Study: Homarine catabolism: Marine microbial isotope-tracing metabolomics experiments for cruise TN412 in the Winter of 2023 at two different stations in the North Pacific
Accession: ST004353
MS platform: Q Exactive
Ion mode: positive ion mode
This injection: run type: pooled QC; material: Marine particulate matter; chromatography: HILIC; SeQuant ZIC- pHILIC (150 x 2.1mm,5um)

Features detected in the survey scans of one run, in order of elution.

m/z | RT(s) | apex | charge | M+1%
96.081 | 448 | 8.7e4 | - | -
101.108 | 448 | 4.0e4 | - | -
77.039 | 448 | 3.2e4 | - | -
167.107 | 448 | 2.7e4 | - | -
245.096 | 448 | 2.6e4 | - | -
82.053 | 448 | 2.5e4 | - | -
128.076 | 449 | 5.6e4 | - | -
139.988 | 449 | 3.3e4 | - | -
101.060 | 449 | 2.4e4 | - | -
285.145 | 449 | 6.3e4 | - | -
96.045 | 449 | 3.6e4 | - | -
143.118 | 449 | 3.3e4 | - | -
181.123 | 449 | 3.2e4 | - | -
215.088 | 449 | 3.1e4 | - | -
319.055 | 449 | 2.6e4 | - | -
77.073 | 450 | 5.1e4 | - | -
222.113 | 450 | 3.5e4 | - | -
304.249 | 450 | 2.5e4 | - | -
87.056 | 451 | 2.8e4 | - | -
113.110 | 452 | 1.7e5 | - | -
195.088 | 452 | 5.4e4 | - | -
206.046 | 452 | 3.0e4 | - | -
377.053 | 453 | 4.3e4 | - | -
128.070 | 453 | 4.2e4 | - | -
193.095 | 454 | 1.0e5 | - | -
151.144 | 454 | 8.2e4 | - | -
335.979 | 454 | 2.9e4 | - | -
326.057 | 455 | 7.3e4 | - | -
222.020 | 455 | 6.2e4 | - | -
401.125 | 455 | 5.0e4 | - | -
437.161 | 455 | 4.2e4 | - | -
164.137 | 455 | 3.1e4 | - | -
77.039 | 455 | 3.0e4 | - | -
384.110 | 456 | 6.8e4 | - | -
196.108 | 456 | 3.5e4 | - | -
154.086 | 456 | 3.4e4 | - | -
122.097 | 456 | 2.8e4 | - | -
244.118 | 457 | 3.9e4 | - | -
206.139 | 458 | 1.8e5 | 1 | 13
191.139 | 458 | 6.0e4 | - | -
134.033 | 458 | 5.9e4 | - | -
266.007 | 458 | 2.4e4 | - | -
113.048 | 459 | 9.6e4 | - | -
116.058 | 459 | 2.7e4 | - | -
89.060 | 459 | 2.4e4 | - | -
60.058 | 460 | 2.8e4 | - | -
102.128 | 460 | 5.0e4 | - | -
169.123 | 460 | 3.2e4 | - | -
118.052 | 460 | 3.1e4 | - | -
97.065 | 460 | 2.9e4 | - | -
312.026 | 460 | 2.7e4 | - | -
125.108 | 461 | 8.0e4 | - | -
150.007 | 461 | 4.3e4 | - | -
171.138 | 461 | 3.1e4 | - | -
127.076 | 461 | 2.9e4 | - | -
102.055 | 461 | 2.4e4 | - | -
226.053 | 461 | 2.4e4 | - | -
112.421 | 462 | 4.2e4 | - | -
144.069 | 462 | 4.1e4 | - | -
198.113 | 462 | 2.4e4 | - | -
95.025 | 463 | 1.2e5 | - | -
147.081 | 463 | 3.3e4 | - | -
139.988 | 463 | 2.8e4 | - | -
382.083 | 464 | 5.1e4 | - | -
133.099 | 464 | 4.1e4 | - | -
141.114 | 464 | 4.0e4 | - | -
164.092 | 464 | 3.5e4 | - | -
115.095 | 464 | 3.4e4 | - | -
112.062 | 464 | 3.1e4 | - | -
106.087 | 465 | 1.8e5 | - | -
160.097 | 465 | 9.7e4 | - | -
86.097 | 466 | 2.2e5 | - | -
100.113 | 466 | 9.6e4 | - | -
226.108 | 466 | 3.4e4 | - | -
162.113 | 467 | 1.9e5 | 1 | 9
152.071 | 467 | 1.7e5 | - | -
241.004 | 467 | 6.0e4 | - | -
166.087 | 467 | 3.1e4 | - | -
148.040 | 467 | 2.9e4 | - | -
159.031 | 468 | 2.9e4 | - | -
506.040 | 468 | 2.7e4 | - | -
182.067 | 469 | 2.0e5 | - | -
186.124 | 469 | 3.3e4 | - | -
84.081 | 469 | 2.5e4 | - | -
166.065 | 470 | 2.7e4 | - | -
196.081 | 470 | 2.7e4 | - | -
97.065 | 470 | 2.5e4 | - | -
217.089 | 471 | 3.4e4 | - | -
473.199 | 471 | 2.6e4 | - | -
120.066 | 471 | 2.4e4 | - | -
173.129 | 472 | 1.8e5 | - | -
189.124 | 472 | 7.3e4 | - | -
174.113 | 472 | 4.4e4 | - | -
202.918 | 472 | 3.0e4 | - | -
120.973 | 472 | 2.9e4 | - | -
245.096 | 472 | 3.2e4 | - | -
95.019 | 472 | 2.7e4 | - | -
87.056 | 472 | 2.7e4 | - | -
102.128 | 474 | 4.9e4 | - | -
130.050 | 474 | 4.1e4 | - | -
